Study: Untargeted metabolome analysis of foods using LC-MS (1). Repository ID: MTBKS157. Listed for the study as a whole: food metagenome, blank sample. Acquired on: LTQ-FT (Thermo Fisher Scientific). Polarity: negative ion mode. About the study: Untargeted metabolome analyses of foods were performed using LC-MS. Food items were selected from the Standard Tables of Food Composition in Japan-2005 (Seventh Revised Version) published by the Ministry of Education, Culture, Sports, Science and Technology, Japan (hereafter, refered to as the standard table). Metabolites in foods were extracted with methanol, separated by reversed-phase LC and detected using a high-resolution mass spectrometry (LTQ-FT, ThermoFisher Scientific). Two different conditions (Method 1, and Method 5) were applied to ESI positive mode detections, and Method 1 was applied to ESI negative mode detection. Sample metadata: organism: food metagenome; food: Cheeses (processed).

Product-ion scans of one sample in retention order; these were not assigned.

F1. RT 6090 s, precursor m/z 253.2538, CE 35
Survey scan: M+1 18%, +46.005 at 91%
vs above 70% of base peak | 237.293

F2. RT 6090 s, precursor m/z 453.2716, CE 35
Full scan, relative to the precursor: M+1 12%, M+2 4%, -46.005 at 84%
vs above 70% of base peak | 407.368
w below 10% | 435.320

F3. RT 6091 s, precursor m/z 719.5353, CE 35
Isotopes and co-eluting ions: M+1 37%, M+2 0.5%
vs above 70% of base peak | 659.573

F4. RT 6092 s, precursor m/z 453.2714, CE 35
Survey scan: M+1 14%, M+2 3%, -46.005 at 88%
vs above 70% of base peak | 407.344
w below 10% | 435.361

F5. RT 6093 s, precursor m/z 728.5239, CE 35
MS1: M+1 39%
vs above 70% of base peak | 279.241
s 30-70% | 269.304
m 10-30% | 466.333
w below 10% | 267.310,282.353

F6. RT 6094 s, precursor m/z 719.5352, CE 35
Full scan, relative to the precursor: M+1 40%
vs above 70% of base peak | 659.616
m 10-30% | 660.596

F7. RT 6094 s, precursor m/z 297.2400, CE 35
vs above 70% of base peak | 253.271
w below 10% | 182.986,183.998,279.236

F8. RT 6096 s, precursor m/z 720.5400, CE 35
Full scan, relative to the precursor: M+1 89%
vs above 70% of base peak | 659.658
m 10-30% | 660.597

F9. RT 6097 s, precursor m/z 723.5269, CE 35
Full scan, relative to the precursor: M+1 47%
vs above 70% of base peak | 662.564
m 10-30% | 663.598
w below 10% | 387.303

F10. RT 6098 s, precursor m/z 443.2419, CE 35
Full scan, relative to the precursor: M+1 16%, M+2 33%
vs above 70% of base peak | 387.419
s 30-70% | 389.300,399.411,407.409,424.350,425.435
m 10-30% | 179.020,299.224,335.313,339.343,353.288,374.804,382.431,383.372,388.414,390.237,396.315,398.296,413.463
w below 10% | 205.183,305.151,408.438

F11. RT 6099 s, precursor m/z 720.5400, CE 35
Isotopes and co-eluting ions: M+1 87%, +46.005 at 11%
vs above 70% of base peak | 659.595
m 10-30% | 660.621

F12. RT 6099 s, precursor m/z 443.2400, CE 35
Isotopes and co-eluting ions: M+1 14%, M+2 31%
vs above 70% of base peak | 387.418
s 30-70% | 425.401
m 10-30% | 353.310,388.310,398.749,406.798,407.468,424.383
w below 10% | 337.676,338.701,351.416,371.281,375.169,380.384,382.404,383.371,385.210,388.913,397.254,414.332

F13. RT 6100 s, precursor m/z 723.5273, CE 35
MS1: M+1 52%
vs above 70% of base peak | 662.564
m 10-30% | 663.678
w below 10% | 387.448,673.666

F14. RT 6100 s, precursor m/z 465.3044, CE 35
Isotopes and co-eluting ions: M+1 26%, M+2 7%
vs above 70% of base peak | 447.265
s 30-70% | 448.369,449.467
w below 10% | 421.392,450.470

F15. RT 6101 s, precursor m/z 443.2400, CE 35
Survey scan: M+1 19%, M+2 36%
vs above 70% of base peak | 387.465
s 30-70% | 407.363,425.306
m 10-30% | 179.022,353.295,389.462,398.814,424.416
w below 10% | 228.992,283.270,335.227,337.197,339.402,341.297,371.288,374.099,388.466,406.337,415.440

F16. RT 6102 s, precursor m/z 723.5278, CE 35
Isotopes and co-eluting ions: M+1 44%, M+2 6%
vs above 70% of base peak | 662.527
m 10-30% | 663.593
w below 10% | 673.510,704.727,705.779

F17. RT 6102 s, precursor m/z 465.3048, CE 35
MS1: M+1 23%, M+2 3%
vs above 70% of base peak | 447.223
s 30-70% | 448.376,449.424
m 10-30% | 421.474
w below 10% | 211.069,450.342

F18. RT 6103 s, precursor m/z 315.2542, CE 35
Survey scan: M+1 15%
vs above 70% of base peak | 254.286
s 30-70% | 298.285

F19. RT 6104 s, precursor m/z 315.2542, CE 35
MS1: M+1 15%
vs above 70% of base peak | 253.352,297.289

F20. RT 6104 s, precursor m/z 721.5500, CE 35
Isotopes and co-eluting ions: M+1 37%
vs above 70% of base peak | 660.551,661.601

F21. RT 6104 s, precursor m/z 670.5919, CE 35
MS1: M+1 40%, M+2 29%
vs above 70% of base peak | 623.754
s 30-70% | 634.531,652.575
m 10-30% | 212.977,263.228,302.265,329.334,339.243,340.223,387.457,467.872,498.328,602.220,610.494,622.515,624.729,626.455,627.626,653.607,668.465
w below 10% | 353.331,461.749

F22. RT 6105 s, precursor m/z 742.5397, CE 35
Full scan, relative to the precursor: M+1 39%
vs above 70% of base peak | 281.327
m 10-30% | 279.266,283.355,478.411
w below 10% | 479.363

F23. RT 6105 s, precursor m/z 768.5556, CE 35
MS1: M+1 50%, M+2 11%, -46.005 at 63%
vs above 70% of base peak | 283.324
s 30-70% | 281.324,307.247,480.416,700.484
w below 10% | 332.303,478.328,650.233,669.904,676.938,693.712,708.082,709.066,749.732

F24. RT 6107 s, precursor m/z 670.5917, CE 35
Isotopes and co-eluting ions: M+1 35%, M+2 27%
vs above 70% of base peak | 623.692
m 10-30% | 624.708,626.410,632.135,652.057
w below 10% | 213.155,271.219,355.229,381.286,474.370,552.550,590.804,598.588,602.461,634.947,639.264,652.800

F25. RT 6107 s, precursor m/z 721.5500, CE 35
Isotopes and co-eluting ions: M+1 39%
vs above 70% of base peak | 660.661,661.606
m 10-30% | 659.862

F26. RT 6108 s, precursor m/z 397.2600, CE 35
vs above 70% of base peak | 343.418
s 30-70% | 353.322,379.420
m 10-30% | 337.254,339.400,378.778
w below 10% | 185.816,311.326,329.371,351.410,352.323,359.346,361.108

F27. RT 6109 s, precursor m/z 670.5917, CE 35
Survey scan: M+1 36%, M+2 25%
vs above 70% of base peak | 623.758
s 30-70% | 415.352,633.991,652.424,655.612
m 10-30% | 267.288,285.138,291.109,339.238,387.690,388.437,465.463,523.394,598.266,624.924,626.026
w below 10% | 282.150,514.527,572.782,580.473,611.745,634.688

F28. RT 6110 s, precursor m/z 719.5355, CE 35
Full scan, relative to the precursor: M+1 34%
vs above 70% of base peak | 660.694,661.619
m 10-30% | 659.891
w below 10% | 653.551

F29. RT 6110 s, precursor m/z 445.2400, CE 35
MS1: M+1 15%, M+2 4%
vs above 70% of base peak | 427.424
s 30-70% | 352.879,354.412,389.386,401.327,408.966,426.662
m 10-30% | 200.825,239.179,301.974,311.187,337.258,355.177,357.231,372.211,381.047,382.465,387.201,390.207,391.440,395.376,407.347

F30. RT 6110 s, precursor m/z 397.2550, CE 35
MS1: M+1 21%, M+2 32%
vs above 70% of base peak | 343.346
s 30-70% | 325.369,351.381,353.123,379.246
m 10-30% | 309.267,335.340,337.306,339.359
w below 10% | 267.124,295.368,297.195,306.909,340.687,359.276

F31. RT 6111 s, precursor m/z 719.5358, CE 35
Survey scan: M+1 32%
vs above 70% of base peak | 659.660

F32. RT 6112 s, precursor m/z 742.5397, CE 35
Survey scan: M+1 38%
vs above 70% of base peak | 281.253
w below 10% | 283.273,478.354

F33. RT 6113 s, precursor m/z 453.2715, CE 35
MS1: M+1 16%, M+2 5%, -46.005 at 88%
vs above 70% of base peak | 407.338
w below 10% | 435.140

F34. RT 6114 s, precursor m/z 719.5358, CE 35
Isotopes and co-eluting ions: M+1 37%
vs above 70% of base peak | 659.600

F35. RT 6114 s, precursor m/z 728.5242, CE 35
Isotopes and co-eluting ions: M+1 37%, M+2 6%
vs above 70% of base peak | 279.276
s 30-70% | 269.337
m 10-30% | 281.308,466.521
w below 10% | 267.318

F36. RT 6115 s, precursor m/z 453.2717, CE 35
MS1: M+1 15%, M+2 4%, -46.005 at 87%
vs above 70% of base peak | 407.324
w below 10% | 435.345

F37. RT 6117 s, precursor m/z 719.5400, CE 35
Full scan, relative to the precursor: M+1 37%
vs above 70% of base peak | 659.577

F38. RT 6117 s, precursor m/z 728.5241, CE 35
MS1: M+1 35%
vs above 70% of base peak | 279.286
s 30-70% | 269.328
m 10-30% | 281.325,466.357
w below 10% | 267.293,282.273

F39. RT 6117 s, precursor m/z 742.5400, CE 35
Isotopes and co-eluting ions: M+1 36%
vs above 70% of base peak | 281.269
m 10-30% | 279.279,478.422
w below 10% | 283.276

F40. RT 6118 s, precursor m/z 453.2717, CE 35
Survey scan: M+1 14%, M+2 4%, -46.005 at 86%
vs above 70% of base peak | 407.359
w below 10% | 435.388

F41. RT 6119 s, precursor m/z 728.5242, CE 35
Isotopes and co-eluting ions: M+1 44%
vs above 70% of base peak | 279.337
s 30-70% | 269.261
m 10-30% | 281.280,466.413
w below 10% | 282.310

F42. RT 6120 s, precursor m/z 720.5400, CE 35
vs above 70% of base peak | 659.599
s 30-70% | 660.595

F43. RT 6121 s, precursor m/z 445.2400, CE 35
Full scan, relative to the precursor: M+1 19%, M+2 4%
vs above 70% of base peak | 380.932,388.434,401.288
s 30-70% | 353.709,400.428,407.267,427.518
m 10-30% | 190.018,199.015,335.389,337.361,355.314,365.212,367.200,390.405,408.361,437.074,442.362
w below 10% | 180.025,201.140,261.221,356.944

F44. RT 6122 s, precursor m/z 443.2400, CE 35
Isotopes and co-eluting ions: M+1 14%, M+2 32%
vs above 70% of base peak | 387.400,407.369
s 30-70% | 353.342,389.377,425.478
m 10-30% | 335.188,337.395,341.287,355.437,369.193,381.449,388.228,390.328,399.474,409.426,424.294
w below 10% | 255.108,338.381,339.124,375.343,380.356,385.304

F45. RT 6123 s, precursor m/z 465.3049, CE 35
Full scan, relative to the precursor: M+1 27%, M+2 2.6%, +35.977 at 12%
vs above 70% of base peak | 447.375
s 30-70% | 448.363,449.457
m 10-30% | 421.353,446.484,450.420
w below 10% | 211.056,405.441

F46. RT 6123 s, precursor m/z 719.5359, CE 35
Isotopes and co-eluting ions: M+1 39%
vs above 70% of base peak | 659.578
s 30-70% | 660.614

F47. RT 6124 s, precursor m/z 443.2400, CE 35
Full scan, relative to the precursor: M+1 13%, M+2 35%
vs above 70% of base peak | 387.410
s 30-70% | 425.351
m 10-30% | 380.691,399.437,407.391
w below 10% | 197.019,233.229,237.034,238.791,259.208,317.346,335.168,337.392,371.423,382.790,385.327,388.920,400.239

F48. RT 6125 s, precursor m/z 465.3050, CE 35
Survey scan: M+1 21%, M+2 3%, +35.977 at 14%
vs above 70% of base peak | 447.317
s 30-70% | 448.373,449.373
w below 10% | 421.499,450.346

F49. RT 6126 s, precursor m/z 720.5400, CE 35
vs above 70% of base peak | 659.629
s 30-70% | 660.705

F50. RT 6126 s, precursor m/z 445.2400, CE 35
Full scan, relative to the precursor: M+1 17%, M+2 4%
vs above 70% of base peak | 427.413
s 30-70% | 381.122,407.426
m 10-30% | 269.094,327.031,331.315,354.258,383.317,387.348,390.392,399.834,400.714,409.427,426.423
w below 10% | 274.879,335.162,357.346,376.394,377.227,398.692,402.180,410.430

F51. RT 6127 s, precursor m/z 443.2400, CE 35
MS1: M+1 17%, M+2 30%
vs above 70% of base peak | 387.469
s 30-70% | 353.321,407.257
m 10-30% | 283.234,371.310,383.439,384.739,388.437,399.366,425.433
w below 10% | 181.145,207.187,223.230,229.113,257.209,259.286,339.220,340.838,382.349,390.317,409.414,413.055

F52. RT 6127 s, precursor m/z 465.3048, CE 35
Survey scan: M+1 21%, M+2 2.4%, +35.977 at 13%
vs above 70% of base peak | 447.376
s 30-70% | 448.353,449.381
m 10-30% | 421.378,450.389
w below 10% | 211.085,397.220

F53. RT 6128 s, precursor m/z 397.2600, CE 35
vs above 70% of base peak | 325.392,343.300
s 30-70% | 379.389
m 10-30% | 335.386,337.236,352.779,361.194
w below 10% | 159.166,167.039,181.126,181.859,267.094,285.109,301.352,329.042

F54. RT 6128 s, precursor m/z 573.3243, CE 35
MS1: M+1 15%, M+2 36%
vs above 70% of base peak | 519.433

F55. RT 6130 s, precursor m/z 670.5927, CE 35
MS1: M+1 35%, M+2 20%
vs above 70% of base peak | 623.606
m 10-30% | 610.552,624.733,634.646,652.492
w below 10% | 329.192,339.401,388.212,415.387,517.502,530.581,595.559,598.308,609.674,628.170,643.544,653.221,654.835

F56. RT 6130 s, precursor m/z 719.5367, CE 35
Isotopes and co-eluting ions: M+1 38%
vs above 70% of base peak | 661.618
s 30-70% | 660.638
w below 10% | 659.929

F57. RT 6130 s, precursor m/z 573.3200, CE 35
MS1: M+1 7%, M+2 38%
vs above 70% of base peak | 519.548

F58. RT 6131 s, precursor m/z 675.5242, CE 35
vs above 70% of base peak | 615.640
s 30-70% | 633.576,641.430,659.602
m 10-30% | 297.142,580.465,589.929,592.688,598.009,608.640,609.457,613.122,619.587,623.403,631.115,631.728
w below 10% | 339.013,481.198,562.807,596.970,603.574,635.032

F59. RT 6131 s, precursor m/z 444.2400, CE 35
vs above 70% of base peak | 387.320
s 30-70% | 386.396,389.385,425.474
m 10-30% | 301.363,383.208,388.350,400.227,408.399,426.390,427.405
w below 10% | 134.903,229.204,285.115,321.977,337.333,358.863,365.220,372.220,384.271,407.442,412.076

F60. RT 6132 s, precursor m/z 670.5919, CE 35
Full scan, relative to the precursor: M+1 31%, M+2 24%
vs above 70% of base peak | 623.652
s 30-70% | 624.638
m 10-30% | 387.691,622.647,634.603,651.877,652.674
w below 10% | 329.270,339.169,340.221,368.191,405.291,453.875,497.517,570.223,582.459,598.620,606.395,632.396,633.605,654.845
